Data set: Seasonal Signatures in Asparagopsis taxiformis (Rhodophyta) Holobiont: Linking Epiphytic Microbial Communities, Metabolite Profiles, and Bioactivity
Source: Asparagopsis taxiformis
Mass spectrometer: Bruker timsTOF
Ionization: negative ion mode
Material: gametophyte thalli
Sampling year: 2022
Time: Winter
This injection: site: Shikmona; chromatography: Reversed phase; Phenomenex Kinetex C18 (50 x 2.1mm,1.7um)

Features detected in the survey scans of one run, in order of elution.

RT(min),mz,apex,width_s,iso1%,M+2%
5.83,446.8279,2.4e4,8,-,-
5.83,932.3375,1.6e4,8,-,-
5.83,930.3406,1.3e4,8,-,-
5.83,550.5876,1.1e4,11,-,-
5.83,444.8297,8.3e3,8,-,-
5.83,450.8245,7.8e3,8,-,-
5.83,602.5953,6.4e3,15,-,-
5.83,624.4975,6.1e3,7,-,-
5.83,928.3419,6.0e3,8,-,-
5.86,126.9051,1.7e6,11,-,-
5.86,446.6561,2.8e5,8,5,102
5.86,450.6522,9.5e4,8,4,-
5.86,444.6582,9.4e4,8,5,-
5.86,592.5796,2.3e4,9,-,-
5.86,468.6599,2.3e4,13,-,-
5.86,594.5776,2.2e4,9,-,-
5.86,470.6558,1.1e4,11,-,-
5.86,934.3360,1.1e4,8,-,-
5.86,590.5827,8.2e3,9,-,-
5.86,596.5758,8.0e3,9,-,-
5.89,702.5279,5.7e3,9,-,-
5.95,276.9372,7.0e3,9,-,-
5.97,494.8140,3.4e4,7,14,50
5.97,492.8162,1.7e4,7,14,-
6.03,195.1392,1.6e4,8,15,-
6.03,452.8395,5.7e3,10,-,-
6.05,448.8432,1.6e4,10,18,107
6.05,770.4215,1.3e4,11,-,-
6.05,768.4236,9.0e3,11,-,-
6.05,772.4190,8.6e3,11,-,-
6.05,200.9196,6.3e3,11,-,-
6.05,286.7401,6.1e3,12,-,-
6.05,716.5271,6.0e3,16,-,-
6.05,446.8450,5.8e3,8,-,-
6.07,658.6584,8.6e3,8,-,-
6.07,660.6564,8.6e3,8,-,-
6.07,482.6739,6.6e3,13,-,-
6.07,714.5291,6.1e3,15,-,-
6.07,202.9176,6.1e3,13,-,-
6.09,510.6696,6.7e3,7,-,-
6.14,684.5054,7.4e3,7,-,-
6.14,624.6556,6.2e3,11,-,-
6.14,682.5074,6.2e3,6,-,-
6.14,622.6581,5.7e3,11,-,-
6.16,277.1814,3.1e5,8,17,2
6.16,496.8296,2.5e4,11,14,59
6.16,494.8310,1.3e4,10,14,-
6.23,460.6715,4.6e5,9,7,66
6.23,458.6737,3.1e5,9,6,-
6.23,464.6674,7.7e4,9,7,-
6.23,456.6758,7.3e4,9,8,-
6.23,316.8318,6.3e4,9,7,53
6.23,534.7084,3.5e4,9,11,67
6.23,314.8339,2.9e4,9,-,-
6.23,532.7106,2.5e4,9,-,-
6.23,572.5036,2.4e4,9,-,-
6.23,570.5054,1.9e4,9,-,-
6.23,298.8215,1.9e4,9,-,-
6.23,574.5012,1.9e4,9,-,-
6.23,474.6872,1.8e4,9,-,-
6.23,520.6928,1.5e4,9,-,-
6.23,472.6894,1.3e4,9,-,-
6.23,476.6852,1.3e4,9,-,-
6.23,252.8334,1.1e4,9,-,-
6.23,300.8192,1.0e4,9,-,-
6.23,518.6947,9.6e3,9,-,-
6.23,522.6900,9.5e3,7,-,-
6.23,296.8232,9.2e3,9,-,-
6.23,530.7125,6.8e3,9,-,-
6.23,538.7020,6.6e3,9,-,-
6.23,568.5073,6.6e3,10,-,-
6.23,576.4994,6.6e3,9,-,-
6.23,206.1553,6.1e3,6,-,-
6.23,250.8355,5.9e3,9,-,-
6.23,554.6138,5.9e3,9,-,-
6.23,318.7438,5.7e3,8,-,-
6.23,412.7708,5.7e3,9,-,-
6.23,556.6117,5.7e3,9,-,-
6.28,326.9067,6.5e5,10,10,49
6.28,324.9088,3.3e5,10,9,-
6.28,235.1220,1.6e4,7,14,-
6.28,221.1549,1.5e4,7,-,-
6.32,594.6086,8.8e3,42,-,-
6.36,223.0287,9.7e3,7,-,-
6.36,592.6097,9.3e3,40,-,-
6.38,232.0442,2.0e4,6,14,-
6.38,752.4275,9.7e3,12,-,-
6.38,754.4255,9.7e3,14,-,-
6.38,756.4241,6.3e3,14,-,-
6.38,750.4292,6.1e3,14,-,-
6.40,778.4069,1.4e4,7,-,-
6.40,776.4089,1.4e4,7,-,-
6.40,774.4113,9.1e3,7,-,-
6.40,780.4054,8.6e3,7,-,-
6.42,666.5087,1.6e4,7,-,-
6.42,664.5106,1.2e4,7,-,-
6.42,668.5072,1.1e4,8,-,-
6.42,228.9324,7.3e3,131,-,-
6.44,188.9397,1.3e4,150,-,-
6.46,223.1343,5.1e4,7,14,-
6.46,674.5170,3.9e4,9,10,83
6.46,672.5190,3.0e4,9,12,-
6.46,678.5125,1.3e4,10,11,-
6.46,670.5189,1.2e4,9,-,-
6.49,579.6547,1.8e4,8,-,-
6.49,638.5134,1.3e4,6,-,-
6.49,577.6569,1.3e4,8,-,-
6.49,640.5119,1.0e4,7,-,-
6.49,636.5156,9.4e3,6,-,-
6.49,755.4221,6.2e3,7,-,-
6.49,753.4227,6.0e3,7,-,-
6.49,290.8164,5.8e3,10,-,-
6.49,292.8147,5.8e3,10,-,-
6.52,844.3534,3.0e4,8,12,80
6.52,842.3556,2.4e4,8,-,-
6.52,762.4303,2.3e4,9,10,101
6.52,760.4318,1.4e4,9,-,-
6.52,840.3578,1.4e4,8,-,-
6.52,581.6523,1.3e4,8,-,-
6.52,766.4267,1.3e4,9,-,-
6.52,848.3503,1.1e4,8,-,-
6.52,758.4295,5.8e3,13,-,-
6.54,466.6786,8.0e3,42,-,-
6.54,455.9492,6.9e3,17,17,-
6.54,704.4243,6.4e3,9,-,-
6.54,706.4225,6.3e3,7,-,-
6.57,457.9471,1.4e4,15,19,51
6.57,356.8269,1.2e4,7,-,-
6.57,412.7496,1.2e4,39,-,-
6.57,532.6933,8.3e3,6,-,-
6.57,358.8250,7.8e3,6,-,-
6.57,534.6912,6.9e3,7,-,-
6.57,464.6793,6.3e3,24,-,-
6.57,354.8287,6.2e3,6,-,-
6.59,414.7475,1.2e4,39,13,42
6.63,494.6739,8.2e3,43,-,-
6.63,492.6758,5.9e3,46,-,-
6.63,496.6719,5.7e3,46,-,-
6.65,328.9224,4.8e5,16,10,46
6.65,326.9245,2.3e5,16,9,-
6.65,445.1874,5.3e4,8,26,5
6.65,456.6944,1.2e4,7,-,-
6.65,454.6968,8.0e3,7,-,-
6.65,265.1087,7.6e3,8,-,-
6.65,425.1584,5.7e3,7,-,-
6.68,400.6683,4.3e4,16,4,63
6.68,398.6702,2.9e4,16,5,-
6.68,480.5948,1.7e4,14,-,-
6.68,482.5926,1.6e4,16,-,-
6.68,230.8314,8.1e3,16,-,-
6.68,484.5906,7.7e3,16,-,-
6.68,396.6722,7.6e3,16,-,-
6.68,404.6644,6.5e3,16,-,-
6.68,468.6766,6.0e3,40,-,-
6.70,228.8334,1.8e4,16,-,-
6.70,226.8352,9.2e3,14,-,-
6.70,478.5968,8.3e3,14,-,-
6.70,265.1485,8.0e3,7,-,-
6.72,684.5177,8.0e3,7,-,-
6.72,682.5195,6.1e3,7,-,-
6.72,686.5175,5.6e3,9,-,-
6.78,291.2007,6.8e3,10,-,-
6.78,274.8216,6.3e3,18,-,-
6.78,276.8196,5.8e3,19,-,-
6.83,526.7365,1.7e5,9,12,65
6.83,524.7386,1.2e5,9,12,-
6.83,211.1344,6.9e4,8,14,-
6.83,606.6630,3.9e4,9,11,107
6.83,216.8333,3.5e4,57,-,-
6.83,530.7326,3.1e4,9,13,-
6.83,522.7406,2.9e4,9,16,-
6.83,164.9196,2.8e4,12,-,-
6.83,166.9175,2.5e4,12,-,-
6.83,604.6651,2.1e4,9,-,-
6.83,167.1445,2.0e4,8,-,-
6.83,610.6588,1.9e4,9,12,22
6.83,214.8354,1.8e4,50,7,-
6.83,378.7298,1.7e4,8,-,-
6.83,218.8313,1.6e4,59,-,-
6.83,376.7315,1.6e4,7,-,-
6.83,364.8861,1.5e4,8,-,-
6.83,562.7135,1.5e4,8,-,-
6.83,154.0639,1.4e4,8,-,-
6.83,564.7112,1.2e4,8,-,-
6.83,560.7157,9.0e3,9,-,-
6.83,362.8878,7.9e3,8,-,-
6.83,366.8839,6.8e3,8,-,-
6.83,282.9618,5.8e3,7,-,-
6.87,444.8122,8.4e3,11,-,-
6.87,446.8100,8.2e3,12,-,-
6.87,654.6495,7.9e3,13,-,-
6.87,258.8440,5.9e3,12,-,-
6.87,656.6493,5.7e3,12,-,-
6.91,496.8072,2.6e4,8,15,90
6.91,286.8386,1.2e4,7,-,-
6.91,500.8036,8.4e3,8,-,-
6.91,494.8093,8.3e3,8,-,-
6.91,433.2597,6.2e3,8,28,-
6.93,311.1693,7.1e3,9,-,-
6.97,538.5822,7.5e4,6,7,104
6.97,536.5844,3.7e4,6,-,-
6.97,542.5782,3.7e4,6,8,23
6.97,300.8369,2.6e4,6,-,-
6.97,302.8346,1.6e4,6,-,-
6.97,298.8388,1.3e4,6,-,-
6.97,612.6193,1.0e4,6,-,-
6.97,614.6168,9.2e3,6,-,-
6.97,534.5863,8.6e3,6,-,-
7.02,340.9398,1.1e4,12,13,-
7.02,542.7315,7.9e3,9,-,-
7.02,540.7330,5.7e3,9,-,-
7.04,342.9380,2.2e4,12,10,46
7.04,199.1707,1.0e4,7,-,-
7.04,206.9503,6.0e3,140,-,-
7.12,178.8445,7.8e3,6,-,-
7.12,180.8425,6.3e3,8,-,-
7.12,881.3491,6.3e3,8,-,-
7.14,244.8283,1.0e4,9,-,-
7.16,618.4914,2.7e5,8,7,73
7.16,616.4934,2.2e5,8,7,-
7.16,378.7476,1.0e5,8,7,102
7.16,614.4955,8.1e4,8,7,-
7.16,622.4871,8.0e4,8,7,19
7.16,376.7497,3.6e4,8,-,-
7.16,382.7434,3.5e4,8,-,-
7.16,692.5269,3.3e4,8,-,-
7.16,690.5298,2.6e4,8,-,-
7.16,694.5243,2.6e4,8,-,-
7.16,678.5127,1.8e4,8,-,-
7.16,676.5146,1.6e4,8,-,-
7.16,612.4974,1.4e4,8,-,-
7.16,680.5102,1.3e4,8,-,-
7.16,286.8216,1.3e4,8,-,-
7.16,696.5201,1.1e4,8,-,-
7.16,190.8814,1.1e4,8,-,-
7.16,688.5319,1.0e4,8,-,-
7.16,192.8791,9.9e3,8,-,-
7.16,325.1850,9.2e3,10,23,-
7.16,574.5408,8.1e3,8,-,-
7.16,572.5439,7.2e3,8,-,-
7.16,284.8234,7.1e3,8,-,-
7.16,712.4327,6.7e3,6,-,-
7.16,682.5087,6.2e3,8,-,-
7.16,298.8390,6.2e3,8,-,-
7.16,714.4311,6.1e3,6,-,-
7.16,288.8192,6.0e3,8,-,-
7.16,674.5169,5.9e3,8,-,-
7.22,293.1782,6.3e3,8,-,-
7.25,421.2274,3.9e4,6,26,-
7.27,292.8147,2.3e4,10,-,-
7.27,290.8169,2.1e4,10,-,-
7.27,343.1923,1.3e4,7,23,-
7.35,604.6474,2.2e4,12,14,106
7.35,608.6439,1.3e4,12,15,21
7.35,602.6498,1.3e4,6,-,-
7.35,686.5713,5.9e3,7,-,-
7.42,339.2006,9.7e3,11,27,-
7.51,558.7453,1.5e4,9,16,68
7.51,382.8787,1.4e4,7,-,-
7.51,556.7468,1.1e4,9,-,-
7.51,384.8765,8.3e3,7,-,-
7.51,380.8809,6.8e3,8,-,-
7.53,458.6740,6.5e3,19,-,-
7.65,473.2832,1.4e4,6,36,-
7.69,558.6053,2.3e4,7,9,93
7.69,556.6073,1.1e4,7,-,-
7.69,562.6015,1.0e4,8,-,-
7.76,299.2023,1.4e4,7,22,-
7.85,239.2023,9.0e3,6,-,-
7.87,233.1554,2.2e4,5,-,-
7.87,424.8895,7.6e3,6,-,-
7.87,600.7563,6.0e3,8,-,-
7.90,255.2335,4.6e4,12,19,-
7.92,590.6681,4.8e4,8,12,99
7.92,588.6699,2.4e4,8,14,-
7.92,594.6642,2.3e4,8,12,22
7.92,672.5922,6.8e3,8,-,-
7.92,628.6429,5.7e3,7,-,-
7.96,512.7571,6.5e3,7,-,-
7.99,227.2021,1.1e5,8,13,-
8.01,638.5141,2.0e5,7,9,71
8.01,636.5162,1.5e5,7,10,-
8.01,634.5182,6.2e4,7,8,-
8.01,642.5102,5.7e4,7,10,16
8.01,160.8434,4.4e4,9,-,-
8.01,238.7540,2.8e4,7,-,-
8.01,240.7521,2.7e4,7,-,-
8.01,158.8453,2.3e4,7,-,-
8.01,162.8412,2.1e4,7,-,-
8.01,718.4400,1.8e4,7,-,-
8.01,720.4380,1.6e4,7,-,-
8.01,574.6007,1.6e4,10,-,-
8.01,576.5984,1.5e4,10,-,-
8.01,632.5202,1.0e4,7,-,-
8.01,682.5048,9.3e3,7,-,-
8.01,236.7563,9.2e3,9,-,-
8.01,722.4362,9.2e3,7,-,-
8.01,674.4906,8.8e3,7,-,-
8.01,716.4424,8.7e3,7,-,-
8.01,578.5967,8.5e3,9,-,-
8.01,242.7501,7.6e3,9,-,-
8.01,572.6029,7.4e3,9,-,-
8.01,672.4932,6.6e3,7,-,-
8.01,676.4885,6.4e3,7,-,-
8.01,766.4260,5.6e3,8,-,-
8.04,684.5024,1.7e4,7,-,-
8.04,686.5004,1.7e4,7,-,-
8.04,688.4987,8.5e3,7,-,-
8.04,286.7401,6.8e3,8,-,-
8.07,627.2977,6.8e3,7,47,-
8.11,250.1455,6.4e3,5,-,-
8.27,205.1601,2.5e5,7,17,2
8.27,722.5710,3.4e4,6,16,71
8.27,720.5730,2.6e4,6,18,-
8.27,658.6582,1.6e4,7,18,98
8.27,718.5756,9.7e3,7,-,-
8.27,662.6546,9.4e3,7,-,-
8.27,726.5673,9.3e3,7,-,-
8.27,656.6593,8.9e3,7,-,-
8.32,253.2180,1.5e5,8,17,-
8.35,281.2494,1.1e4,16,19,-
8.37,291.1973,2.6e4,6,21,-
8.39,325.9019,6.7e3,5,24,-
8.47,241.2177,1.1e5,7,17,-
8.54,279.2336,8.0e4,8,21,-
8.54,353.3067,2.7e4,8,23,-
8.64,301.2177,7.4e3,15,21,-
8.68,439.3070,1.4e4,11,36,-
8.75,305.1981,6.5e4,31,24,8
8.77,267.2336,3.6e4,10,16,-
8.77,352.3228,1.8e4,6,26,-
8.77,412.3439,1.6e4,6,25,-
8.77,351.2910,1.5e4,8,25,-
8.82,690.2842,6.5e3,81,39,-
8.87,233.1915,9.7e3,5,-,-
8.96,255.2334,1.2e6,8,17,2
8.96,585.5289,1.9e4,8,40,14
9.10,303.2336,1.7e4,9,20,-
9.15,281.2493,5.2e5,8,19,2
9.15,655.4226,1.2e5,7,43,11
9.15,691.3994,2.5e4,5,47,48
9.15,611.5451,1.1e4,8,46,-
9.18,407.2659,1.1e5,64,29,11
9.18,295.2650,1.6e4,10,20,-
9.24,467.2871,3.2e4,60,32,14
9.27,695.3130,6.3e5,7,39,9
9.27,681.2973,1.9e5,7,38,8
9.27,447.1352,9.4e3,7,-,-
9.27,673.2669,6.5e3,7,-,-
9.27,672.2729,5.7e3,7,-,-
9.30,269.2492,1.1e5,18,19,2
9.33,415.3072,1.2e4,7,-,-
9.48,443.2426,5.3e4,47,31,48
9.48,453.2714,2.2e4,48,31,-
9.54,658.2779,1.9e4,11,30,-
9.54,672.2933,1.1e4,12,-,-
9.57,242.1767,1.4e4,12,19,-
9.57,715.4582,8.7e3,12,57,18
9.65,157.1237,8.7e3,14,-,-
9.68,295.2649,1.3e5,10,21,-
9.68,567.3908,1.3e4,10,38,-
9.71,339.3277,7.1e3,13,22,-
9.74,223.0286,7.7e3,8,-,-
9.76,369.3016,5.8e3,8,-,-
9.79,516.2887,1.1e4,17,31,-
9.82,686.3094,1.2e5,17,30,6
9.82,700.3250,6.7e4,17,33,7
9.82,640.3036,9.0e3,17,29,-
9.85,658.2784,3.3e4,9,27,-
9.85,672.2939,1.9e4,13,32,-
9.85,667.4219,1.2e4,6,-,-
9.88,473.2829,4.6e4,8,32,-
9.91,283.2647,6.0e5,8,19,2
9.91,613.5604,1.9e4,8,41,-
10.04,479.3746,1.1e4,21,30,-
10.04,309.2805,9.9e3,9,-,-
10.10,367.3582,7.5e3,21,40,-
10.16,585.1985,1.1e4,9,32,48
10.16,405.2865,8.9e3,69,-,-
10.16,631.2048,6.5e3,9,-,-
10.16,583.2000,6.1e3,9,-,-
10.22,451.2934,1.2e4,116,32,-
10.22,377.2953,6.1e3,76,21,-
10.32,389.3095,2.4e5,73,29,7
10.32,375.2939,9.4e4,80,-,-
10.35,655.4216,1.3e4,13,49,-
10.35,697.4061,9.3e3,9,48,-
10.35,407.3534,7.7e3,8,-,-
10.41,521.3920,4.0e4,115,-,-
10.44,376.2967,2.8e4,78,-,-
10.47,519.3910,3.1e5,117,-,-
10.50,915.5991,9.0e3,11,76,21
10.56,520.3935,1.2e5,117,-,-
10.56,329.2885,1.1e5,50,25,7
10.56,837.5731,1.0e4,32,51,-
10.56,522.3927,1.0e4,115,24,-
10.56,668.3185,9.7e3,11,34,-
10.56,823.5570,7.3e3,26,50,-
10.56,682.3342,6.5e3,11,33,-
10.59,663.4881,7.3e3,95,54,-
